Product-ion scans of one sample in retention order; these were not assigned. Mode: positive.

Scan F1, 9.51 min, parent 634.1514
223.0673[8%]
224.0691[5%]
299.0599[5%]
301.0595[7%]
302.0632[7%]
356.0694[13%]
357.0659[15%]
358.0694[7%]
359.0659[9%]
365.1102[5%]
373.1014[8%]
634.1512[100%]

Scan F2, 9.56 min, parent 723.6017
184.0728[1%]
723.6021[100%]

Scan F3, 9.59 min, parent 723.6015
184.0726[1%]
723.6020[100%]

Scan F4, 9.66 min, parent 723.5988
721.5871[100%]
723.5996[45%]

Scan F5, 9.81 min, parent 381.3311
124.9986[21%]
184.0734[100%]
185.0777[7%]
236.2363[18%]
264.2656[5%]

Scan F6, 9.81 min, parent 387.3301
86.0967[6%]
125.0003[10%]
184.0734[100%]
185.0741[7%]
236.2382[32%]
237.2399[10%]
250.2531[20%]
251.2525[4%]
264.2697[8%]
265.2740[6%]
385.2482[4%]

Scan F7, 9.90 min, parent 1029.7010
309.2797[43%]
310.2817[11%]
311.2916[5%]
424.9201[5%]
1027.7220[6%]
1029.7072[100%]

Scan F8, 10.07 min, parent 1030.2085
89.0594[3%]
309.2778[33%]
310.2809[8%]
795.6298[2%]
1028.2317[3%]
1030.2085[100%]

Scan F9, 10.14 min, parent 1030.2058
265.2522[7%]
305.9801[3%]
309.2800[38%]
310.2831[10%]
1027.7399[5%]
1030.2081[100%]

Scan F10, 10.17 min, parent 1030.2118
133.0850[4%]
309.2787[43%]
310.2837[9%]
1030.2069[100%]

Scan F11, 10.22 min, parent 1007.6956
133.0860[10%]
184.0720[8%]
206.0556[16%]
265.2507[8%]
309.2791[81%]
310.2812[20%]
389.9112[13%]
405.9093[32%]
406.9073[8%]
605.5482[5%]
788.6150[6%]
810.6009[10%]
1005.2062[5%]
1005.7323[5%]
1007.6920[100%]

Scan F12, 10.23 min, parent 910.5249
104.1047[4%]
303.9849[5%]
305.9803[100%]
306.9818[13%]
307.9836[6%]
908.5203[4%]
910.5202[37%]

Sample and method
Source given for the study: food metagenome
Instrument: maXis
Extract: ethanol
Material: food and beverage
Method: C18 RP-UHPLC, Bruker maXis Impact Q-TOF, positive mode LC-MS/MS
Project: Global Foodomics dataset 3500
MassIVE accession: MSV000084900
